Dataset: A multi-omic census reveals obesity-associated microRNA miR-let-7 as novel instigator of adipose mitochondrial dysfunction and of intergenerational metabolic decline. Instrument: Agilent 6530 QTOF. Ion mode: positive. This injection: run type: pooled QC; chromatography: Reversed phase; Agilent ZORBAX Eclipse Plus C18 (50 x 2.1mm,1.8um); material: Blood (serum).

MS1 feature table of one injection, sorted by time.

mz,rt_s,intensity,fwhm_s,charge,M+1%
185.082,434,2.8e3,2,-,-
357.262,434,2.2e3,4,-,-
259.157,434,5.4e3,1,-,-
406.280,434,4.9e3,2,-,-
129.019,434,2.3e3,2,-,-
287.148,434,8.5e2,2,-,-
396.333,435,2.9e3,3,1,30
401.287,435,2.3e3,3,-,-
276.166,435,9.1e2,5,-,-
481.263,435,8.4e2,3,-,-
308.280,435,1.8e3,3,-,-
291.254,435,1.5e3,3,-,-
391.284,435,1.1e3,9,-,-
335.279,435,9.2e2,3,-,-
313.236,435,2.8e3,3,-,-
100.156,436,1.9e3,6,-,-
100.186,436,1.1e3,7,-,-
498.358,436,9.0e2,3,-,-
90.936,436,8.4e2,5,-,-
184.986,436,4.4e3,4,-,-
217.105,436,2.1e3,20,-,-
147.077,436,1.4e3,2,-,-
227.127,437,3.0e3,4,-,-
143.959,437,1.7e3,6,-,-
186.982,437,1.7e3,4,-,-
485.190,437,1.3e3,5,-,-
195.124,437,1.1e3,9,-,-
99.970,437,9.7e2,6,-,-
385.206,437,8.5e2,2,-,-
205.087,437,4.1e3,2,-,-
122.092,438,1.8e3,35,-,-
410.346,438,1.4e3,4,1,41
341.284,438,8.7e2,9,-,-
150.027,438,1.1e3,5,-,-
257.304,438,1.0e3,5,-,-
501.163,438,9.8e2,23,-,-
371.276,439,1.6e3,5,-,-
263.077,439,8.9e2,4,-,-
366.319,440,1.1e3,6,-,-
340.358,440,2.1e3,37,-,-
145.111,440,1.1e3,4,-,-
276.171,440,9.7e2,3,-,-
100.157,440,1.6e3,9,-,-
186.979,440,1.0e3,2,-,-
229.272,440,9.2e2,22,-,-
455.303,441,1.0e3,4,-,-
426.311,441,8.8e2,10,-,-
978.608,441,1.3e3,6,1,43
143.961,441,1.0e3,4,-,-
331.211,441,8.7e2,15,-,-
158.965,442,1.6e3,23,-,-
902.422,442,1.5e3,6,1,29
417.300,442,1.4e3,7,-,-
917.394,442,1.3e3,7,-,-
405.302,442,8.4e2,3,-,-
457.274,442,4.3e3,62,1,29
943.992,442,3.8e3,77,1,26
901.420,442,2.8e3,7,1,49
896.466,442,1.4e3,5,-,-
959.971,442,9.3e2,2,-,-
319.224,443,1.4e3,7,-,-
128.153,443,9.9e2,6,-,-
897.470,443,8.6e2,6,-,-
458.281,444,1.2e3,3,-,-
273.169,444,8.5e2,7,-,-
369.126,445,2.3e3,3,-,-
379.267,445,9.8e2,8,-,-
405.293,445,9.0e2,2,-,-
522.355,445,4.6e3,10,-,-
544.338,445,2.3e3,9,1,37
270.242,445,1.3e3,2,-,-
860.606,445,2.4e3,17,-,-
455.308,445,1.1e3,4,1,45
767.540,445,9.3e2,4,-,-
100.184,445,8.8e2,23,-,-
294.181,445,8.4e2,6,-,-
90.977,446,2.5e3,66,-,-
898.608,446,1.1e3,3,-,-
257.302,446,1.1e3,4,-,-
391.284,446,1.1e3,8,-,-
341.282,446,9.4e2,5,-,-
854.584,446,4.4e3,3,1,51
523.356,446,1.4e3,11,-,-
406.201,446,1.3e3,2,-,-
145.082,446,1.2e3,2,-,-
167.034,446,8.7e2,10,-,-
875.518,446,8.3e2,2,-,-
485.195,447,1.4e3,10,-,-
399.272,448,9.6e2,2,-,-
815.513,448,3.2e3,4,1,54
261.132,448,1.4e3,20,-,-
831.485,448,1.3e3,3,1,63
143.957,448,9.0e2,6,-,-
226.952,448,2.4e3,27,-,-
787.461,448,2.2e3,3,1,37
901.431,448,9.8e2,4,-,-
771.487,449,4.1e3,4,1,42
443.305,449,2.1e3,18,-,-
483.246,449,1.3e3,3,-,-
860.612,449,2.1e3,6,-,-
379.262,449,8.7e2,16,-,-
727.461,450,3.4e3,4,1,49
743.437,450,1.6e3,3,-,-
352.335,450,8.8e2,10,-,-
293.175,450,4.3e3,30,-,-
145.078,450,1.5e3,7,-,-
341.287,450,1.2e3,8,-,-
64.081,450,9.8e2,15,-,-
683.433,451,3.3e3,3,1,31
186.980,451,9.1e2,8,-,-
406.204,451,2.0e3,12,-,-
485.188,451,1.6e3,5,-,-
472.327,451,1.2e3,3,-,-
699.414,451,1.1e3,2,-,-
744.443,451,9.3e2,2,-,-
480.239,451,1.2e3,4,1,51
383.203,451,1.1e3,7,-,-
477.279,451,9.2e2,3,-,-
158.156,451,8.8e2,13,-,-
639.406,452,2.4e3,4,1,48
417.301,452,1.6e3,15,-,-
699.405,452,1.2e3,4,-,-
294.178,452,9.8e2,6,-,-
655.383,452,9.7e2,4,-,-
458.282,452,1.4e3,9,-,-
441.190,452,3.3e3,2,1,29
455.308,452,1.1e3,6,-,-
391.287,452,1.1e3,8,-,-
901.442,452,1.1e3,4,-,-
361.224,452,8.5e2,3,-,-
158.962,453,1.3e3,4,-,-
426.310,453,1.1e3,15,-,-
595.382,453,2.1e3,4,1,37
428.298,453,1.5e3,2,-,-
916.417,453,9.9e2,4,1,58
257.305,453,1.0e3,7,-,-
1036.652,453,8.4e2,7,-,-
523.346,454,9.6e2,3,-,-
546.401,454,5.3e3,4,1,35
551.353,454,2.1e3,5,1,30
503.374,454,1.6e3,4,-,-
507.330,454,2.7e3,3,1,49
323.125,454,1.6e3,2,-,-
567.322,454,8.4e2,4,-,-
502.375,455,4.8e3,3,1,30
458.346,455,4.2e3,3,1,35
414.321,455,3.8e3,4,-,-
391.224,455,1.0e3,2,-,-
463.304,455,3.6e3,3,1,28
370.296,455,2.6e3,3,-,-
294.181,455,8.7e2,6,-,-
375.251,455,3.7e3,3,1,28
371.295,455,1.0e3,4,-,-
342.373,456,1.6e3,14,-,-
271.156,456,8.6e2,10,-,-
273.169,456,8.9e2,4,-,-
271.151,456,8.6e2,6,-,-
100.156,456,1.5e3,11,-,-
458.278,457,1.4e3,3,-,-
385.293,457,8.8e2,4,-,-
124.086,457,8.8e2,10,-,-
276.169,458,1.1e3,15,-,-
121.172,458,1.1e3,3,-,-
844.512,458,1.3e3,5,1,49
399.214,458,1.2e3,3,-,-
158.966,459,1.6e3,3,-,-
128.151,459,8.4e2,10,-,-
480.234,459,1.5e3,5,-,-
800.491,459,1.1e3,5,1,60
339.271,459,9.5e2,9,-,-
443.303,460,1.9e3,7,-,-
342.370,460,1.4e3,6,-,-
261.135,460,9.7e2,7,-,-
352.335,460,9.1e2,2,-,-
917.412,460,1.2e3,6,-,-
756.469,460,8.9e2,5,-,-
896.490,461,1.0e3,6,-,-
257.303,461,9.1e2,7,-,-
383.204,461,8.9e2,15,-,-
399.220,461,1.4e3,3,-,-
383.209,461,8.5e2,3,-,-
712.439,461,8.3e2,4,-,-
341.361,461,9.3e2,3,-,-
430.914,461,9.1e2,23,-,-
122.093,462,1.5e3,10,-,-
182.191,462,1.3e3,33,-,-
150.027,462,1.1e3,21,-,-
145.080,462,1.4e3,2,-,-
217.103,462,1.4e3,3,-,-
227.126,463,1.6e3,16,-,-
158.964,463,1.5e3,19,-,-
915.415,464,3.6e3,6,1,68
443.310,464,1.8e3,5,-,-
276.168,464,1.2e3,9,-,-
263.075,464,9.4e2,2,-,-
329.197,464,9.3e2,4,-,-
391.284,464,1.1e3,15,-,-
124.087,464,9.6e2,5,-,-
458.278,465,1.4e3,20,-,-
158.966,465,1.2e3,4,-,-
